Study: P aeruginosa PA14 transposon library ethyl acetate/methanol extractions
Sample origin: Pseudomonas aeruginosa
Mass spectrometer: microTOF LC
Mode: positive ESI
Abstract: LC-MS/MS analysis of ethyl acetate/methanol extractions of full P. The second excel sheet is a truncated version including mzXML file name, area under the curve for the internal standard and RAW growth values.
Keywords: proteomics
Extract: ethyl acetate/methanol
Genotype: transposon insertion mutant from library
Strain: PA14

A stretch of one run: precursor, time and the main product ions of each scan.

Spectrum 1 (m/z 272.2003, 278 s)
272.1993 | 100.00,
159.0677 | 51.56,
186.0547 | 26.10,
175.0610 | 23.16,
270.1837 | 18.33,
184.0771 | 17.68,
172.0719 | 16.60,
188.0692 | 10.44,
185.0811 | 9.77,
187.0599 | 6.29

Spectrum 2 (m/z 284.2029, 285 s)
284.1992 | 100.00,
186.0534 | 72.56,
184.0746 | 39.50,
175.0613 | 36.06,
172.0749 | 31.57,
185.0807 | 28.49,
159.0656 | 25.85,
146.0565 | 14.77,
188.0711 | 13.55,
176.0688 | 12.31

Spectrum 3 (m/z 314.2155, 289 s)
314.2112 | 100.00,
184.0750 | 28.25,
172.0746 | 26.76,
159.0685 | 26.42,
312.2285 | 17.33,
175.0623 | 14.15,
188.0685 | 12.21,
198.0921 | 10.85,
146.0591 | 8.02,
160.0753 | 7.96

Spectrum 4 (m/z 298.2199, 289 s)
296.2000 | 100.00,
159.0677 | 78.16,
172.0743 | 72.51,
210.0894 | 39.13,
184.0746 | 37.98,
185.0820 | 20.31,
198.0867 | 18.02,
160.0710 | 17.32,
173.0797 | 17.20,
183.0666 | 13.16

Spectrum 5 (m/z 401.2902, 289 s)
296.2948 | 100.00,
401.2889 | 48.83,
283.2618 | 39.92,
297.3042 | 29.10,
285.2644 | 9.86,
288.1945 | 9.39,
289.1965 | 9.39,
284.2710 | 8.69,
181.0414 | 8.45,
175.0878 | 7.75

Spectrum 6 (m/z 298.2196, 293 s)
298.2158 | 100.00,
159.0669 | 32.81,
172.0737 | 21.29,
184.0725 | 18.24,
185.0823 | 16.52,
296.2042 | 11.69,
173.0831 | 8.59,
198.0921 | 8.59,
168.0823 | 7.87,
196.0732 | 6.49

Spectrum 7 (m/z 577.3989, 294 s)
577.3924 | 100.00,
299.1623 | 37.67,
288.1950 | 8.94,
338.2819 | 8.70,
293.0246 | 8.45,
169.0763 | 7.73,
314.2216 | 7.49,
273.8089 | 7.01,
345.1630 | 6.04,
143.9848 | 5.80

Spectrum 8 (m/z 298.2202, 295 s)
298.2159 | 100.00,
184.0742 | 48.27,
159.0669 | 37.43,
172.0754 | 34.86,
296.1994 | 31.96,
185.0811 | 18.64,
198.0894 | 13.61,
210.0901 | 9.69,
186.0858 | 7.32,
211.0987 | 6.43

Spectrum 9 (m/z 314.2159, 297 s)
159.0678 | 100.00,
175.0611 | 77.91,
198.0879 | 53.64,
184.0738 | 52.38,
172.0753 | 47.45,
188.0690 | 43.01,
312.2284 | 40.59,
174.0516 | 34.62,
186.0870 | 30.69,
162.0539 | 24.73

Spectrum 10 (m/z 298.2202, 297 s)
298.2170 | 100.00,
184.0749 | 43.07,
159.0668 | 29.13,
185.0824 | 23.95,
172.0759 | 23.11,
186.0902 | 5.41,
160.0729 | 4.43,
187.0964 | 3.99,
168.0810 | 3.21,
199.1039 | 3.08

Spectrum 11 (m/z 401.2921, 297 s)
401.2881 | 100.00,
283.2606 | 20.92,
98.9874 | 10.60,
284.2659 | 8.15,
116.0380 | 7.88,
130.1543 | 7.88,
110.0680 | 7.61,
275.1294 | 6.79,
380.0364 | 6.79,
300.2154 | 6.25

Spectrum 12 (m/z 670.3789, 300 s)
381.2618 | 100.00,
315.1075 | 96.24,
211.1265 | 37.30,
527.3294 | 33.52,
503.2435 | 27.29,
245.0339 | 23.78,
171.1405 | 19.46,
239.0906 | 18.38,
153.1289 | 17.57,
185.0084 | 15.94

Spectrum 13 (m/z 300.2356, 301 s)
300.2319 | 100.00,
298.2155 | 54.15,
184.0747 | 29.39,
159.0668 | 26.64,
172.0748 | 17.19,
185.0840 | 11.05,
160.0746 | 5.83,
186.0882 | 5.01,
168.0819 | 2.95,
298.3490 | 2.90

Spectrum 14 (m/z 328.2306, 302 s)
328.2269 | 100.00,
172.0753 | 96.58,
326.2507 | 51.56,
159.0687 | 45.61,
184.0766 | 33.42,
160.0774 | 26.64,
158.0604 | 20.68,
183.0716 | 20.12,
145.0426 | 17.29,
186.0938 | 15.01

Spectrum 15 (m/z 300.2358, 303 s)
300.2325 | 100.00,
298.2167 | 83.11,
184.0743 | 34.84,
159.0676 | 25.34,
185.0820 | 13.54,
172.0755 | 10.44,
186.0886 | 6.35,
173.0802 | 5.87,
160.0745 | 3.44,
198.0864 | 2.96

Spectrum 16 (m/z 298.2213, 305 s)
298.2173 | 100.00,
184.0752 | 41.24,
159.0675 | 40.55,
172.0755 | 29.22,
185.0820 | 21.72,
186.0899 | 7.55,
168.0787 | 4.71,
198.0912 | 4.53,
173.0806 | 3.93,
160.0706 | 2.76

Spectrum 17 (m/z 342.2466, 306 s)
342.2426 | 100.00,
340.2268 | 66.89,
159.0644 | 42.14,
184.0748 | 31.98,
172.0756 | 30.86,
198.0884 | 30.13,
226.1264 | 20.70,
196.0758 | 18.86,
162.0555 | 17.93,
158.0600 | 17.75

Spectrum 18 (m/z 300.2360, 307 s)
300.2321 | 100.00,
298.2127 | 35.25,
159.0673 | 32.79,
172.0737 | 24.21,
184.0745 | 13.92,
185.0806 | 7.23,
173.0850 | 4.40,
186.0878 | 3.78,
146.0573 | 3.23,
160.0720 | 2.54

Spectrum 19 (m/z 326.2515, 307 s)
324.2308 | 100.00,
172.0765 | 80.19,
159.0668 | 67.30,
198.0881 | 46.10,
184.0749 | 30.83,
146.0251 | 14.57,
186.0905 | 14.43,
160.0766 | 12.87,
173.0812 | 12.16,
200.1056 | 11.59

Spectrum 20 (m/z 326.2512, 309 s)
326.2487 | 100.00,
324.2309 | 33.72,
172.0745 | 22.42,
198.0886 | 14.01,
184.0742 | 12.50,
159.0698 | 10.61,
199.1001 | 6.25,
186.0900 | 5.39,
211.0994 | 3.79,
160.0727 | 3.23

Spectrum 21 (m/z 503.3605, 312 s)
153.1275 | 100.00,
503.3569 | 64.40,
171.1379 | 58.54,
135.1146 | 50.63,
97.0637 | 9.82,
107.0861 | 6.25,
154.1314 | 5.61,
83.0413 | 5.36,
242.2085 | 4.59,
434.1761 | 4.34

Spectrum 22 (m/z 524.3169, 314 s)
381.2646 | 100.00,
357.1930 | 92.29,
153.1223 | 50.20,
211.1288 | 28.56,
305.1222 | 22.01,
263.1307 | 20.85,
169.0435 | 19.69,
245.1036 | 19.69,
161.0115 | 19.30,
450.4898 | 13.51

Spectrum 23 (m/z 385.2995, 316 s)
324.3233 | 100.00,
325.3237 | 11.88,
95.0885 | 10.86,
161.1327 | 9.17,
326.3264 | 8.66,
297.2737 | 6.79,
86.0947 | 6.62,
383.3485 | 6.45,
242.9825 | 6.28,
171.1381 | 5.43

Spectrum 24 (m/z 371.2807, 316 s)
324.3238 | 100.00,
325.3270 | 24.51,
369.3820 | 19.36,
291.2600 | 6.93,
109.1004 | 6.45,
207.0603 | 5.16,
141.1084 | 5.00,
163.0478 | 4.35,
269.0835 | 4.35,
121.9825 | 4.19

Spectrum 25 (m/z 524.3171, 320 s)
211.1323 | 100.00,
381.2603 | 93.26,
357.1871 | 91.60,
227.0990 | 32.20,
415.2376 | 28.30,
409.1718 | 28.00,
245.0343 | 26.88,
185.0080 | 22.13,
317.1292 | 22.13,
263.1178 | 21.29

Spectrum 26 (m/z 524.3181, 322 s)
211.1307 | 100.00,
381.2610 | 99.07,
357.1874 | 75.54,
176.9995 | 24.24,
245.0364 | 23.78,
409.1704 | 23.55,
171.1385 | 22.38,
245.1037 | 20.98,
263.1139 | 17.25,
331.1416 | 17.02

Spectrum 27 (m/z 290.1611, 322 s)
288.1965 | 100.00,
245.1049 | 14.97,
175.0613 | 14.76,
188.0662 | 10.21,
147.0684 | 8.70,
263.1219 | 6.77,
176.0680 | 6.07,
227.0930 | 5.97,
203.0950 | 4.65,
189.0653 | 4.04

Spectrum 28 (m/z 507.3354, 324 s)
153.1283 | 100.00,
507.3297 | 78.66,
171.1396 | 35.79,
135.1157 | 35.25,
154.1296 | 16.85,
111.0802 | 11.32,
243.1321 | 10.79,
297.2304 | 8.69,
109.1007 | 7.63,
314.0215 | 7.63

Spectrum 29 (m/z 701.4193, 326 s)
701.4172 | 100.00,
315.1013 | 59.57,
409.2926 | 59.13,
503.2519 | 18.91,
531.2686 | 18.31,
239.1628 | 18.10,
555.3391 | 16.91,
333.0976 | 16.30,
410.2940 | 14.69,
211.1371 | 12.67

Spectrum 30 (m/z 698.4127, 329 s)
409.2977 | 100.00,
315.1036 | 55.18,
211.1228 | 40.67,
111.0465 | 28.22,
503.2466 | 27.81,
555.3496 | 27.81,
535.2595 | 22.41,
537.2057 | 20.34,
169.0436 | 18.26,
171.1384 | 18.26

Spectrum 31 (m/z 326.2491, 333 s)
326.2491 | 100.00,
184.0746 | 36.16,
159.0676 | 28.56,
185.0834 | 21.57,
186.0896 | 21.00,
221.1088 | 16.61,
172.0775 | 15.75,
190.0269 | 12.54,
305.1389 | 11.95,
227.0861 | 11.66

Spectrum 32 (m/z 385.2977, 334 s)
153.1279 | 100.00,
199.1670 | 88.87,
160.9631 | 80.01,
161.1330 | 80.01,
253.1317 | 80.01,
324.3291 | 80.01,
205.0295 | 77.79,
383.2743 | 71.10,
63.9318 | 68.88,
271.1372 | 64.45

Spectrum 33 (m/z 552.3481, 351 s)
409.2935 | 100.00,
211.1299 | 89.06,
357.1945 | 50.44,
171.1438 | 46.22,
260.1672 | 44.53,
255.1641 | 31.93,
317.1239 | 31.10,
340.3141 | 31.10,
385.2116 | 31.10,
273.1389 | 30.25

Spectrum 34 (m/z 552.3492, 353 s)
409.2895 | 100.00,
357.1906 | 91.11,
211.1316 | 83.94,
273.1347 | 31.74,
245.0247 | 30.03,
153.1277 | 28.66,
345.1516 | 21.84,
171.1373 | 21.50,
239.1603 | 20.48,
181.1618 | 19.80

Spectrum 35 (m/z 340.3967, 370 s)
95.0885 | 100.00,
146.0573 | 100.00,
273.1344 | 75.75,
79.0592 | 63.63,
121.0971 | 57.57,
174.0521 | 57.57

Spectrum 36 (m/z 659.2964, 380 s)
659.2887 | 100.00,
478.5110 | 13.32,
140.1486 | 10.95,
311.3162 | 10.95,
340.2903 | 10.95,
161.1248 | 10.06,
262.0724 | 9.17,
158.1051 | 8.28,
415.1704 | 7.99,
367.1991 | 7.69

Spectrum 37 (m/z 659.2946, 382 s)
659.2878 | 100.00,
530.2852 | 13.04,
146.0957 | 8.50,
294.1714 | 8.50,
451.2468 | 8.22,
283.1797 | 7.37,
391.1877 | 7.37,
270.1927 | 6.80,
274.1254 | 5.95,
394.0926 | 5.95

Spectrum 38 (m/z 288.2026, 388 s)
288.1987 | 100.00,
286.1800 | 40.16,
186.0538 | 33.62,
175.0621 | 23.55,
188.0710 | 17.27,
272.2019 | 15.42,
176.0638 | 6.56,
200.0833 | 5.36,
160.0751 | 4.90,
187.0554 | 4.71

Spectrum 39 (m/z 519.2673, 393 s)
519.2624 | 100.00,
363.1639 | 31.96,
516.3329 | 17.08,
308.1080 | 13.42,
344.1696 | 11.22,
321.2459 | 10.49,
248.1344 | 10.00,
307.1154 | 10.00,
157.0968 | 8.78,
202.1192 | 8.78

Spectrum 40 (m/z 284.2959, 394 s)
284.2942 | 100.00,
186.0563 | 59.28,
226.0954 | 41.48,
175.0653 | 37.77,
282.1601 | 36.30,
159.0682 | 21.48,
105.0707 | 20.37,
172.0735 | 14.07,
227.0971 | 12.60,
214.0805 | 12.22

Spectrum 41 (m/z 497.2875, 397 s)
497.2834 | 100.00,
441.2141 | 24.60,
323.2602 | 17.07,
246.1529 | 15.08,
381.2682 | 13.10,
302.2182 | 12.70,
314.2023 | 11.51,
100.0749 | 11.11,
326.1818 | 11.11,
312.1381 | 10.31

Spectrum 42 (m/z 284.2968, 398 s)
284.2972 | 100.00,
186.0548 | 50.59,
226.1014 | 21.42,
175.0653 | 20.30,
227.0866 | 10.71,
202.0762 | 10.53,
146.0577 | 8.83,
282.1549 | 8.65,
174.0642 | 8.46,
198.0938 | 7.52

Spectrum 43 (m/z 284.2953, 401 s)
284.2956 | 100.00,
186.0524 | 91.99,
175.0630 | 58.01,
200.0694 | 38.67,
146.0574 | 30.20,
188.0695 | 28.78,
202.0893 | 26.42,
102.0868 | 20.29,
195.1038 | 14.15,
282.2156 | 10.38

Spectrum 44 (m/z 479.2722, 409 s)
479.2653 | 100.00,
404.3066 | 13.60,
439.2505 | 10.77,
115.9624 | 9.35,
418.2668 | 8.22,
424.2717 | 7.65,
347.1676 | 7.37,
327.2599 | 7.08,
349.3563 | 7.08,
95.0823 | 6.52

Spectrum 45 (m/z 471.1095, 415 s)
172.1126 | 100.00,
286.0367 | 13.33,
116.0542 | 12.93,
81.0725 | 8.89,
146.0574 | 8.28,
174.1248 | 8.08,
117.0564 | 7.48,
208.0706 | 7.48,
211.2269 | 7.28,
128.1407 | 7.07

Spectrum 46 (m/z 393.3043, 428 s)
149.0207 | 100.00,
393.3058 | 19.90,
121.0272 | 13.79,
281.1712 | 12.47,
172.1238 | 9.81,
151.0292 | 9.02,
167.0276 | 7.16,
150.0204 | 6.63,
135.1091 | 6.37,
227.9806 | 6.37

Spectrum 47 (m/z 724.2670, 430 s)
683.2342 | 100.00,
685.2310 | 42.58,
684.2337 | 37.11,
667.1887 | 14.33,
669.1904 | 9.65,
417.1057 | 9.30,
415.1062 | 8.94,
686.2325 | 6.32,
399.0843 | 5.54,
627.1730 | 5.39

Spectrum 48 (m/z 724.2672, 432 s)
683.2302 | 100.00,
685.2292 | 33.01,
684.2346 | 21.89,
667.1898 | 13.72,
415.1107 | 9.02,
686.2316 | 8.88,
359.0444 | 6.51,
433.1168 | 5.08,
669.2011 | 4.65,
333.0403 | 4.08

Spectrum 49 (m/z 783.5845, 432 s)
393.2963 | 100.00,
413.2651 | 76.27,
391.2828 | 28.88,
414.2659 | 23.72,
394.2971 | 19.78,
301.1399 | 11.61,
395.3058 | 5.90,
392.2846 | 4.29,
415.2700 | 3.26,
279.1625 | 3.07

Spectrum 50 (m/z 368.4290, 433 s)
368.4237 | 100.00,
99.0445 | 22.39,
238.7883 | 21.89,
212.1358 | 7.21,
268.2689 | 6.47,
137.1317 | 5.97,
211.1158 | 5.97,
221.2269 | 5.97,
340.2667 | 5.97,
366.3202 | 5.22

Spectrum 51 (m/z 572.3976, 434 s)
572.3946 | 100.00,
266.1383 | 40.26,
248.1344 | 33.33,
512.3702 | 19.23,
400.2401 | 17.98,
460.2651 | 17.15,
220.1351 | 15.77,
461.2755 | 13.55,
202.1204 | 12.45,
513.3717 | 12.17

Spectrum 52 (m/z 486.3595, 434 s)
374.2342 | 100.00,
484.3709 | 90.80,
483.3680 | 65.12,
375.2256 | 51.38,
321.1136 | 33.03,
244.1466 | 30.28,
421.3885 | 28.44,
263.1156 | 27.53,
174.0523 | 26.61,
249.2523 | 24.78

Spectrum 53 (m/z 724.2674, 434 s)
683.2296 | 100.00,
686.2426 | 26.34,
685.2396 | 23.19,
383.3330 | 20.69,
684.2390 | 19.75,
667.1804 | 14.42,
333.0205 | 12.85,
241.1877 | 12.23,
699.2384 | 12.23,
351.3250 | 11.29

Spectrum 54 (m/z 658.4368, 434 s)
658.4275 | 100.00,
292.1534 | 48.88,
286.1823 | 36.30,
228.1362 | 34.08,
288.1995 | 32.59,
486.2782 | 26.29,
150.1296 | 22.96,
274.1536 | 18.15,
248.1335 | 17.04,
426.2557 | 15.55

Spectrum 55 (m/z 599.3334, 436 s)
599.3250 | 100.00,
260.1632 | 33.01,
261.1700 | 8.54,
288.1950 | 2.41,
287.1840 | 1.97,
316.3517 | 1.75,
497.2624 | 1.49,
597.4177 | 1.49,
321.1882 | 1.45,
166.1140 | 1.40

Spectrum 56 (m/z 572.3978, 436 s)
266.1407 | 100.00,
460.2678 | 59.99,
248.1218 | 50.35,
400.2386 | 46.21,
512.3650 | 44.14,
286.1838 | 38.64,
220.1282 | 33.80,
232.1274 | 32.42,
317.1798 | 28.96,
471.9516 | 28.28

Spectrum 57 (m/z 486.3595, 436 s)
486.3559 | 100.00,
374.2242 | 66.55,
377.1835 | 33.08,
375.2384 | 28.34,
262.1048 | 25.98,
321.1197 | 21.26,
484.4729 | 17.71,
152.1510 | 14.97,
249.1312 | 12.60,
260.1665 | 12.60

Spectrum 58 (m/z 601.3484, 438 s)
601.3396 | 100.00,
599.3268 | 28.81,
260.1635 | 6.67,
508.7841 | 1.15,
235.0497 | 1.12,
599.5058 | 1.09,
479.3885 | 1.01,
599.8466 | 1.01,
395.1665 | 0.98,
447.3015 | 0.96

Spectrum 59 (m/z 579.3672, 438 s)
505.2835 | 100.00,
449.2184 | 92.38,
393.1548 | 36.91,
506.2897 | 32.37,
315.1104 | 25.98,
450.2261 | 24.12,
337.0945 | 16.28,
371.1697 | 12.57,
561.3317 | 12.37,
338.1157 | 11.55

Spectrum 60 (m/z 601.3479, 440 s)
601.3402 | 100.00,
599.3275 | 16.50,
599.4686 | 6.17,
505.2830 | 4.27,
232.1276 | 3.51,
286.1841 | 3.51,
260.1730 | 3.41,
135.0940 | 3.32,
218.0999 | 2.94,
261.1580 | 2.85
